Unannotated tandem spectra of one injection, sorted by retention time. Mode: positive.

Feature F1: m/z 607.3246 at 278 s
strong (>30%): 133.087 180.102 303.175
medium (5-30%): 89.060 102.067 124.079 166.092 177.114 181.085 181.114 221.142 301.157 304.173 313.158

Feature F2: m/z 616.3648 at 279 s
strong (>30%): 89.062 102.068 133.084 144.077 166.090 177.115 188.104 210.116 329.122 494.187
medium (5-30%): 139.058 243.148 269.142 312.049

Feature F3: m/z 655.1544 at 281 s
strong (>30%): 89.060 102.069 124.082 133.087 177.113
medium (5-30%): 80.055 146.093 155.098 166.092 175.097 210.116 221.139 265.162 276.158

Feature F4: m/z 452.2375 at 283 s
strong (>30%): 207.093 235.098
medium (5-30%): 178.076 180.082 181.087 190.067 191.071 192.069 206.085 208.096
weak (<5%): 236.103

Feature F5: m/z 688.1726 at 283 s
strong (>30%): 89.060 102.069 124.080 133.087 177.113 221.138
medium (5-30%): 131.070 146.095 155.097 166.091 188.104 199.125 210.118 232.130

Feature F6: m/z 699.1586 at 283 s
strong (>30%): 89.061 124.082 133.086 146.094 177.113 221.139
medium (5-30%): 102.069 117.091 144.078 155.099 166.092 175.098 199.129 644.012

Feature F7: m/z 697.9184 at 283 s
strong (>30%): 89.061 124.084 133.087 177.113
medium (5-30%): 87.045 102.068 144.076 155.102 168.109 175.097 188.104 199.126 221.142 243.148

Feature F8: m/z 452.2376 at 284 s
strong (>30%): 207.092
medium (5-30%): 178.079 179.086 180.082 190.067 191.071 192.072 206.085 208.096 235.098
weak (<5%): 153.071 236.101

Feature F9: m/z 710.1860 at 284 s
strong (>30%): 124.081 133.088 155.099 177.114
medium (5-30%): 87.045 89.060 102.069 144.077 146.096 166.092 168.111 175.096 221.141 243.151

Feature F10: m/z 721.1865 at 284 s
strong (>30%): 89.061 124.081 133.087 155.100 177.114 199.125
medium (5-30%): 102.068 146.095 166.091 175.098 188.104 210.117 221.138 235.796

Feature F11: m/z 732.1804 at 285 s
strong (>30%): 89.060 133.086 146.095 155.101 177.114 221.140
medium (5-30%): 80.054 102.069 124.083 166.091 188.105 199.129 210.119 309.189

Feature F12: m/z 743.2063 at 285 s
strong (>30%): 89.061 124.081 133.087 177.113 221.139
medium (5-30%): 87.044 102.068 144.078 146.095 155.100 166.092 188.104 199.127 210.120

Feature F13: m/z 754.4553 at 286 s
strong (>30%): 89.060 133.087 177.113
medium (5-30%): 102.068 124.081 134.091 144.078 146.095 155.101 166.090 199.126 210.116 212.133 221.141

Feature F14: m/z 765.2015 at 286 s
strong (>30%): 133.087 146.095 177.114 221.140
medium (5-30%): 89.061 102.069 117.091 124.082 144.077 155.100 166.090 168.106 210.118 243.150

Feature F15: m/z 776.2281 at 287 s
strong (>30%): 89.060 124.082 133.087 177.114 221.141
medium (5-30%): 87.046 102.067 117.091 146.096 155.100 166.091 168.111 210.116 265.165

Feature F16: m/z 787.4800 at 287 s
strong (>30%): 89.060 133.087 177.115 199.127 221.141
medium (5-30%): 117.093 124.081 134.091 155.099 166.092 188.105 243.154 254.144 265.163

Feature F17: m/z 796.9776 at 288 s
strong (>30%): 89.060 133.086 177.114 221.140
medium (5-30%): 87.044 102.068 146.095 155.102 168.109 175.100 190.121 199.127 243.155 265.163

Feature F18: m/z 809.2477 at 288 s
strong (>30%): 133.086 177.114
medium (5-30%): 87.045 89.060 102.066 117.092 124.082 155.100 166.091 168.108 175.098 199.129 221.139 265.166

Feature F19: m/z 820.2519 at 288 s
strong (>30%): 89.060 133.086 177.113
medium (5-30%): 124.082 146.094 155.101 166.092 168.108 188.106 199.126 210.117 221.139 243.153 265.163

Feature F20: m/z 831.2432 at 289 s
strong (>30%): 89.060 133.086 146.094 155.101 177.114 221.140
medium (5-30%): 117.091 124.081 166.092 168.107 199.128 212.138 243.152 265.166

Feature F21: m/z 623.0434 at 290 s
strong (>30%): 477.989 540.007
medium (5-30%): 89.060 102.070 133.087 331.953 351.963 393.972 413.974 415.974 455.989 475.993 541.011 558.015

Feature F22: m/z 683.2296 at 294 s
strong (>30%): 89.059 124.081 133.086 144.076 146.092 166.091 177.112 188.102 210.116 232.130
medium (5-30%): 102.067 221.136 254.142 265.148

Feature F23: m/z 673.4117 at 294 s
strong (>30%): 89.059 124.081 133.086 177.112
medium (5-30%): 73.029 87.044 102.068 146.093 155.099 166.090 168.106 178.115 221.136 232.131

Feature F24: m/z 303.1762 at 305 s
strong (>30%): 229.134 243.150
medium (5-30%): 120.083 124.076 134.097 200.094 201.100 213.104 215.121 215.155 226.123 228.130 230.142 244.153

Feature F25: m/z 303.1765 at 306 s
strong (>30%): 215.120 243.151
medium (5-30%): 120.082 124.077 166.088 198.131 213.103 214.113 216.129 226.128 227.122 228.127 229.136 230.143

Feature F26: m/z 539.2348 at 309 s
strong (>30%): 479.203
medium (5-30%): 80.948 235.127 462.209 480.204 521.210

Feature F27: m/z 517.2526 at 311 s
strong (>30%): 95.050 142.939 147.081 157.103 171.085 173.095 185.097 199.112 223.112 237.127 245.120 251.142 351.196 395.257

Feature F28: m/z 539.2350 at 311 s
strong (>30%): 479.203 480.211
medium (5-30%): 251.103 252.138 279.118

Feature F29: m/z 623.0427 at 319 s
strong (>30%): 477.990 540.007 558.017
medium (5-30%): 331.953 351.961 393.972 395.967 413.976 415.973 455.988 457.981 475.993 478.985 541.002

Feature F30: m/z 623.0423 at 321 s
strong (>30%): 477.990 540.006
medium (5-30%): 289.946 291.943 331.955 351.959 393.970 413.978 415.974 455.986 475.995 541.009 558.020

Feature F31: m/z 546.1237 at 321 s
strong (>30%): 510.093 528.103
medium (5-30%): 331.071 349.083 464.093 492.082 493.084 511.098 529.108 530.106
weak (<5%): 512.100

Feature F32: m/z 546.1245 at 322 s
strong (>30%): 492.083 510.093 528.104
medium (5-30%): 331.074 349.082 493.089 511.094 512.100 529.106 546.117
weak (<5%): 337.251 456.082 464.086

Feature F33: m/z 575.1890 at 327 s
strong (>30%): 164.921
medium (5-30%): 123.045 142.940 397.275 533.195
weak (<5%): 165.924 382.896 450.165 517.216

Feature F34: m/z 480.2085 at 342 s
strong (>30%): 423.179 424.184 452.191
medium (5-30%): 123.041 192.083 207.095 208.098 235.098 246.108 291.153 352.148 425.187 438.185 453.194

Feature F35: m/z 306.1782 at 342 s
strong (>30%): 180.080 205.078 206.086 207.093
medium (5-30%): 140.050 152.061 153.072 165.073 178.073 179.073 190.067 191.074 192.072 208.100

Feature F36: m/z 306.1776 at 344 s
strong (>30%): 180.082 190.065 191.073 206.084 207.092
medium (5-30%): 105.047 152.062 153.070 165.072 178.070 179.073 192.070 205.076 208.093

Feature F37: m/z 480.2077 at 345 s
strong (>30%): 423.178 424.185 452.191
medium (5-30%): 162.056 207.092 235.098 246.107 291.154 352.138 425.184 437.185
weak (<5%): 146.033 247.114 300.139

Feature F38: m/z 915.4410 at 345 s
strong (>30%): 480.198
medium (5-30%): 452.191 458.218 459.218 481.203 482.191

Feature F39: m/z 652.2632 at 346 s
strong (>30%): 532.303
medium (5-30%): 142.941 502.180 533.307 534.303 554.284 555.305 572.293 573.299
weak (<5%): 509.239

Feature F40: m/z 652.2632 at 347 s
strong (>30%): 532.304 533.305
medium (5-30%): 142.940 515.314 534.318 554.285 572.295 573.302
weak (<5%): 118.994 212.936

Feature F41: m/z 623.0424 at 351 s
strong (>30%): 477.990 540.006 558.018
medium (5-30%): 331.954 351.961 393.971 413.980 415.974 455.988 457.983 475.995 541.010
weak (<5%): 395.966 478.981

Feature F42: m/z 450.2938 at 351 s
strong (>30%): 232.134 250.145
medium (5-30%): 233.137 251.145

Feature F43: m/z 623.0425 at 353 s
strong (>30%): 477.989 540.007 558.018
medium (5-30%): 331.960 351.962 393.973 413.978 415.973 455.989 457.983 475.995 541.011

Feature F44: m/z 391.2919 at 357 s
strong (>30%): 107.087 119.086 145.101 159.118 199.148 201.165 213.164 215.181 309.258
medium (5-30%): 149.135 161.132 185.135 337.252 355.264

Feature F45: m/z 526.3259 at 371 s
strong (>30%): 145.102 309.259 355.265
medium (5-30%): 133.102 147.118 149.134 201.164 213.165 227.144 227.181 310.260 337.253 356.270 373.271

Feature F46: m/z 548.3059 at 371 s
strong (>30%): 548.299
medium (5-30%): 530.285 532.303
weak (<5%): 109.065 177.122 181.084 510.099

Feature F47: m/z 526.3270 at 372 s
strong (>30%): 145.102 309.260 355.265
medium (5-30%): 147.118 149.135 173.132 199.148 201.167 215.180 225.165 236.093 310.266 337.254 356.266

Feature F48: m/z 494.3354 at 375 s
strong (>30%): 95.087 121.102 135.118 136.040 149.134 154.051 177.130 236.093 341.287
medium (5-30%): 109.102 133.103 163.150 203.180 218.084

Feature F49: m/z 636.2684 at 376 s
strong (>30%): 142.940 516.306 538.293
medium (5-30%): 123.043 144.941 517.316 539.292 556.307 557.299
weak (<5%): 442.346 540.292 567.218

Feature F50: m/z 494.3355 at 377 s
strong (>30%): 136.040 177.128 494.328
medium (5-30%): 95.086 107.086 109.102 121.102 135.116 147.118 149.134 154.052 236.093 323.273 341.287

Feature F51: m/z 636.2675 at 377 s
strong (>30%): 142.940 516.304 538.292
medium (5-30%): 144.936 517.319 539.291 556.303 557.316
weak (<5%): 123.046 139.007 181.084

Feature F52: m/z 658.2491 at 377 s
strong (>30%): 164.921
medium (5-30%): 166.920 169.091 538.293 539.295

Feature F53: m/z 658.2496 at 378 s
strong (>30%): 164.921
medium (5-30%): 123.041 165.053 166.918 538.294 539.296 658.240
weak (<5%): 247.134 295.153 313.125 346.892 655.327

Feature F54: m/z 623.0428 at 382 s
strong (>30%): 477.990 540.006
medium (5-30%): 269.935 331.957 351.963 393.970 413.979 415.971 455.986 457.989 475.994 541.011 558.017
weak (<5%): 478.986

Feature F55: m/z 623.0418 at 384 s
strong (>30%): 477.990 540.007
medium (5-30%): 331.952 333.954 353.959 393.974 413.977 415.972 455.992 457.981 475.996 478.981 541.008 558.017

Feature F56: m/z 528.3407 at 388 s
strong (>30%): 236.093 339.270 492.311 493.316
medium (5-30%): 135.117 147.118 149.134 161.134 201.165 211.149 215.181 229.160 321.259 340.272

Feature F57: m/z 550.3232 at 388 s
strong (>30%): 532.305 533.307
medium (5-30%): 514.289 534.314
weak (<5%): 176.029

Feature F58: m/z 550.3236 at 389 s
strong (>30%): 532.304
medium (5-30%): 80.950 265.109 398.279 514.292 533.305
weak (<5%): 534.323

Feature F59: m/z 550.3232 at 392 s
strong (>30%): 532.298 548.297
medium (5-30%): 80.950 193.087 205.115 226.130 248.809 251.130 257.049 531.283 533.304

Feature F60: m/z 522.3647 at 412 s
strong (>30%): 104.108 184.075
medium (5-30%): 86.098 105.111 124.999 185.078 252.893 258.110 279.117 339.287 340.292 504.343 522.358
weak (<5%): 86.031

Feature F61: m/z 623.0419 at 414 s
strong (>30%): 477.989 540.006 623.033
medium (5-30%): 289.940 331.953 393.971 413.976 415.973 455.990 457.986 475.997 541.011 558.018
weak (<5%): 478.994

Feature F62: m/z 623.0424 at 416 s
strong (>30%): 477.993 540.006 558.016
medium (5-30%): 331.955 393.973 413.980 415.978 455.991 457.984 475.993 541.010 559.019
weak (<5%): 351.961 354.941

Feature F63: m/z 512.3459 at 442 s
strong (>30%): 135.118 177.130 323.274 341.285 494.327 495.330
medium (5-30%): 95.086 121.102 136.041 149.133 154.051 163.149 191.145 236.093

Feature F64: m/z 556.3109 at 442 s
strong (>30%): 512.313 513.314
medium (5-30%): 158.967 341.159 421.264 553.307

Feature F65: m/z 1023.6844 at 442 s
strong (>30%): 494.328 495.331 512.337 513.342
medium (5-30%): 341.283 514.344

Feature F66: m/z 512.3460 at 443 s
strong (>30%): 135.119 149.133 177.129 236.093 323.274 341.286 494.326 495.332
medium (5-30%): 95.086 107.087 109.103 121.102 154.051 218.082

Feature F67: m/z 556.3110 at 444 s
strong (>30%): 512.312 513.320
medium (5-30%): 124.086 139.077

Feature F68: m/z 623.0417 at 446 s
strong (>30%): 477.990 540.009 558.017 623.033
medium (5-30%): 331.954 393.970 413.977 415.973 455.989 457.981 475.996 541.007 559.020
weak (<5%): 289.948

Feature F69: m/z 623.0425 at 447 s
strong (>30%): 477.990 540.008
medium (5-30%): 290.930 331.956 351.960 393.972 413.976 415.973 455.985 475.994 478.994 541.015 558.016
weak (<5%): 353.954

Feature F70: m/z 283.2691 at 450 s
strong (>30%): 67.055 69.071 79.055 81.070 83.086 93.071 95.087 97.066 97.103 107.086 121.102 135.119
medium (5-30%): 91.055 109.102

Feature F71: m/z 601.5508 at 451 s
strong (>30%): 247.243 265.254 283.265
medium (5-30%): 135.118 139.113 149.133 153.129 163.150 167.143 181.160 195.177 248.246 266.257 284.268

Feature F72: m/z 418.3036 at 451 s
strong (>30%): 136.041
medium (5-30%): 83.086 95.086 108.046 134.025 137.043 152.036 154.050 180.030 204.066 218.083 232.099 246.113 260.131

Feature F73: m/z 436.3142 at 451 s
strong (>30%): 136.040 418.295
medium (5-30%): 83.087 95.087 108.046 134.025 152.035 154.051 180.030 218.083 232.098 246.115 400.285 419.298

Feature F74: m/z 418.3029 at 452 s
strong (>30%): 136.041
medium (5-30%): 83.086 95.086 97.102 108.045 109.101 110.061 134.024 137.042 152.035 154.051 204.067 218.085 232.098

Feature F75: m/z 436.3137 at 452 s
strong (>30%): 136.040 154.051 418.297
medium (5-30%): 97.102 108.045 152.035 180.030 204.068 218.083 232.099 236.094 246.115 400.286 419.301

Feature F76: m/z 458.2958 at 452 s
strong (>30%): 345.247 440.275
medium (5-30%): 121.102 123.041 135.049 137.057 139.073 197.075 237.111 325.162 339.214 441.287

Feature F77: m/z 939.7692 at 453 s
strong (>30%): 345.238 639.490 640.491
medium (5-30%): 375.247 480.271 641.496
weak (<5%): 323.256 339.226

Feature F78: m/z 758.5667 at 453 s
strong (>30%): 458.289 459.290
medium (5-30%): 345.238

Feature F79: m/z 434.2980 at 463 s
strong (>30%): 136.040
medium (5-30%): 71.086 81.071 95.086 97.101 108.046 109.102 111.118 123.118 133.102 137.043 141.128 154.051 276.163

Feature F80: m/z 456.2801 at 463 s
strong (>30%): 438.263 439.263
medium (5-30%): 343.225 440.268
weak (<5%): 223.094 344.232

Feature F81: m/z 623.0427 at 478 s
strong (>30%): 477.989 540.007 558.016
medium (5-30%): 331.952 351.958 393.970 413.978 415.974 455.991 457.983 475.995 478.985 541.012
weak (<5%): 289.944

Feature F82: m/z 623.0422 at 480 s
strong (>30%): 540.007
medium (5-30%): 289.948 331.954 352.945 393.974 413.977 415.974 455.987 457.981 475.995 477.989 478.987 541.011 558.015

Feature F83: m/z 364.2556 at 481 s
strong (>30%): 136.040
medium (5-30%): 71.089 95.086 108.045 109.103 110.060 137.045 138.053 206.082 346.234

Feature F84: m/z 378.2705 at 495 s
strong (>30%): 136.040
medium (5-30%): 79.055 80.948 83.086 85.102 108.045 109.050 109.101 110.060 137.045 154.051 360.253 378.270
weak (<5%): 97.103

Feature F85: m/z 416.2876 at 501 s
strong (>30%): 136.040 152.034
medium (5-30%): 81.070 95.086 108.046 109.102 121.103 133.101 135.119 137.043 154.050 180.029 232.100 278.138

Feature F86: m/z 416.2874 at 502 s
strong (>30%): 95.087 136.040 152.034
medium (5-30%): 81.071 93.071 108.045 109.101 119.087 121.102 134.024 135.119 180.031 218.081 232.098

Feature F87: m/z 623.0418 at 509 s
strong (>30%): 540.007 558.018 623.033
medium (5-30%): 393.971 413.974 415.972 455.991 475.994 477.988 478.976 541.014
weak (<5%): 289.941 351.963 457.995

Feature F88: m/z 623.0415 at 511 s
strong (>30%): 540.008 558.018 623.032
medium (5-30%): 290.929 351.959 393.971 413.978 415.973 455.988 457.987 475.996 477.989 496.014 541.013

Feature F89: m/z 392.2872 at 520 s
strong (>30%): 136.040
medium (5-30%): 83.086 95.087 108.045 109.101 110.061 137.046 154.050 164.034 195.101 374.267 392.282
weak (<5%): 375.277

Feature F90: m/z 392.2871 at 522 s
strong (>30%): 136.040
medium (5-30%): 95.086 108.045 110.061 137.042 154.050 374.269
weak (<5%): 80.050 138.055

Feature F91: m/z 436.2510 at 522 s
strong (>30%): 392.258
medium (5-30%): 123.117 184.890 291.169 303.118 393.264 394.266
weak (<5%): 119.018 123.042 177.097

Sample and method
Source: Homo sapiens
Mass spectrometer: maXis
Clinical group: ulcerative colitis
Material: feces
Project: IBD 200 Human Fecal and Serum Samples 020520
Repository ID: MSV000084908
